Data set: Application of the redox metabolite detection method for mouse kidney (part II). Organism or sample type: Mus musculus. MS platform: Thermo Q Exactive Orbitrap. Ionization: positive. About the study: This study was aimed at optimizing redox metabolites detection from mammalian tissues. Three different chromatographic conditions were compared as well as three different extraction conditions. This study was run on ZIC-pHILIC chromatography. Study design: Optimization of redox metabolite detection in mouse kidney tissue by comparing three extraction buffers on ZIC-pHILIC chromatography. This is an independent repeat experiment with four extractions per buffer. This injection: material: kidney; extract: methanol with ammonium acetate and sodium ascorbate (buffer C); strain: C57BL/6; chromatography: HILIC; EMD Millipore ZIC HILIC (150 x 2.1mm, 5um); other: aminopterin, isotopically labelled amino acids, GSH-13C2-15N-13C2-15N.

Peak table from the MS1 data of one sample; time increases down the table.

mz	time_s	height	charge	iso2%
484.277	706	2.4e5	1	-
590.090	706	2.2e5	-	-
307.125	706	2.0e5	-	-
689.208	706	1.7e5	-	-
688.972	706	1.5e5	-	-
388.049	706	1.2e5	-	-
300.192	706	8.7e4	-	-
214.180	706	7.4e4	-	-
635.142	708	5.5e5	1	11
669.080	708	1.4e5	-	-
296.998	708	1.3e5	-	-
544.458	708	1.2e5	-	-
338.155	708	9.4e4	-	-
370.098	708	7.5e4	-	-
307.083	710	7.0e5	2	-
316.161	710	4.5e5	1	-
621.319	710	4.3e5	-	-
278.033	710	3.1e5	-	-
292.042	710	2.2e5	-	-
249.071	710	2.2e5	-	-
711.127	710	1.9e5	-	-
684.256	710	1.4e5	-	-
621.070	710	9.7e4	-	-
275.016	710	7.3e4	-	-
347.072	712	4.9e5	-	-
710.365	712	2.9e5	-	-
253.103	712	2.8e5	-	-
733.110	712	1.2e5	-	-
399.054	712	8.6e4	-	-
755.092	712	7.7e4	-	-
142.939	714	5.6e5	-	-
487.156	714	3.3e5	1	-
225.072	714	3.0e5	-	-
262.888	714	2.5e5	-	-
828.257	714	2.3e5	-	-
828.090	714	2.3e5	3	-
180.087	714	1.3e5	-	-
363.023	714	1.1e5	-	-
445.036	714	9.0e4	-	-
993.506	714	7.4e4	-	-
385.005	714	7.4e4	-	-
746.386	715	1.9e5	-	-
709.935	716	6.0e5	-	-
709.792	716	4.3e5	-	-
710.222	716	3.8e5	-	-
621.194	716	2.8e5	-	-
384.077	716	1.8e5	-	-
164.920	716	1.7e5	-	-
320.109	716	1.4e5	-	-
710.508	716	1.4e5	-	-
621.820	716	1.3e5	-	-
444.032	719	7.9e5	-	-
710.079	719	6.7e5	-	-
621.445	719	3.6e5	-	-
621.570	719	2.6e5	-	-
304.079	719	2.3e5	-	-
709.649	719	2.2e5	-	-
337.171	719	2.2e5	-	-
827.923	719	1.8e5	-	-
466.014	719	1.5e5	-	-
302.146	719	1.1e5	-	-
338.030	719	1.0e5	-	-
828.592	719	9.8e4	-	-
827.755	719	9.4e4	-	-
278.572	719	8.9e4	-	-
993.306	719	7.9e4	-	-
578.120	721	2.7e5	1	-
621.695	721	2.3e5	-	-
256.030	721	8.4e4	-	-
215.016	723	3.0e5	-	-
229.032	723	1.0e5	-	-
188.176	725	1.1e5	-	-
221.003	725	9.7e4	-	-
612.057	725	7.8e4	-	-
164.103	727	8.1e5	1	-
301.152	727	2.1e5	-	-
399.250	727	1.2e5	-	-
240.170	727	8.3e4	-	-
640.045	732	2.8e5	1	-
662.028	732	8.8e4	-	-
262.907	732	8.4e4	-	-
464.082	734	4.1e5	1	-
606.085	734	3.0e5	1	-
688.972	734	1.3e5	-	-
486.064	734	1.2e5	-	-
628.067	734	1.1e5	-	-
375.224	736	3.3e5	1	-
206.152	736	2.8e5	2	-
234.077	736	2.0e5	-	-
246.001	736	1.4e5	-	-
188.115	736	8.2e4	-	-
411.187	738	4.5e5	1	-
415.219	738	1.6e5	-	-
261.121	738	8.5e4	-	-
230.027	740	1.6e5	-	-
399.145	740	1.3e5	-	-
400.145	740	1.0e5	-	-
689.126	740	8.4e4	-	-
407.269	740	7.0e4	-	-
429.198	743	4.4e5	1	-
406.146	743	1.5e5	-	-
175.119	743	1.1e5	-	-
116.107	743	9.9e4	-	-
147.113	743	9.5e4	-	-
451.180	743	8.7e4	-	-
742.202	745	1.8e5	1	-
220.925	745	1.2e5	-	-
627.201	747	6.4e5	1	-
142.948	747	4.5e5	-	-
371.604	747	1.7e5	2	-
649.184	747	1.0e5	-	-
250.051	749	1.2e5	-	-
252.159	749	7.5e4	-	-
879.255	751	7.5e4	-	-
266.966	754	8.6e4	-	-
798.775	756	7.3e5	-	-
112.087	756	4.0e5	-	-
676.118	756	2.4e5	-	-
341.003	756	1.9e5	-	-
732.879	756	1.7e5	-	-
362.985	756	9.4e4	-	-
246.181	756	8.7e4	-	-
732.461	758	1.0e6	-	-
976.280	758	2.8e5	-	-
328.057	758	1.6e5	-	-
209.128	758	7.9e4	-	-
799.048	760	7.7e5	-	-
799.139	760	6.2e5	-	-
799.230	760	4.8e5	-	-
306.075	760	4.6e5	1	-
878.852	760	2.7e5	-	-
976.167	760	2.5e5	-	-
676.428	760	8.1e4	-	-
732.378	762	1.0e6	-	-
258.110	762	9.8e5	-	-
798.866	762	9.2e5	-	-
732.295	762	8.5e5	3	-
732.211	762	5.3e5	2	-
97.991	762	3.7e5	-	-
878.552	762	3.3e5	2	-
878.651	762	3.3e5	-	-
732.795	762	3.2e5	-	-
676.042	762	2.8e5	-	-
676.272	762	2.6e5	-	-
676.349	762	1.9e5	-	-
976.057	762	1.9e5	-	-
799.413	762	1.6e5	-	-
675.964	762	1.6e5	-	-
976.502	762	1.5e5	-	-
139.018	762	1.3e5	-	-
676.504	762	9.7e4	-	-
145.097	762	8.2e4	-	-
798.957	764	1.0e6	-	-
163.108	764	6.3e5	-	-
581.042	764	2.8e5	-	-
676.195	764	2.5e5	-	-
976.390	764	1.5e5	-	-
878.451	764	1.2e5	-	-
746.129	764	8.5e4	-	-
732.045	764	7.8e4	-	-
743.632	764	7.5e4	-	-
625.006	767	5.7e5	1	-
798.684	767	5.5e5	-	-
810.872	767	4.2e5	-	-
810.781	767	4.1e5	-	-
878.752	767	4.1e5	-	-
799.320	767	3.4e5	-	-
422.036	767	2.8e5	-	-
798.593	767	2.0e5	-	-
618.989	767	1.9e5	-	-
189.153	767	1.2e5	-	-
640.972	767	1.1e5	-	-
732.545	769	8.6e5	-	-
810.689	769	7.5e5	-	-
810.507	769	6.3e5	-	-
743.132	769	5.0e5	-	-
810.326	769	3.1e5	-	-
732.128	769	2.4e5	-	-
878.952	769	2.3e5	-	-
891.357	769	2.2e5	-	-
686.123	769	1.9e5	-	-
130.086	769	1.8e5	-	-
891.659	769	1.7e5	-	-
646.989	769	1.6e5	-	-
810.233	769	1.4e5	-	-
990.506	769	1.3e5	-	-
190.157	769	1.1e5	-	-
70.065	769	1.1e5	-	-
879.153	769	9.8e4	-	-
799.504	769	9.3e4	-	-
662.954	769	7.3e4	-	-
164.128	769	7.2e4	-	-
810.598	771	6.7e5	-	-
810.417	771	6.2e5	-	-
743.216	771	5.3e5	-	-
743.049	771	5.2e5	-	-
742.965	771	3.4e5	3	-
743.384	771	3.0e5	-	-
891.458	771	2.6e5	-	-
810.962	771	2.4e5	-	-
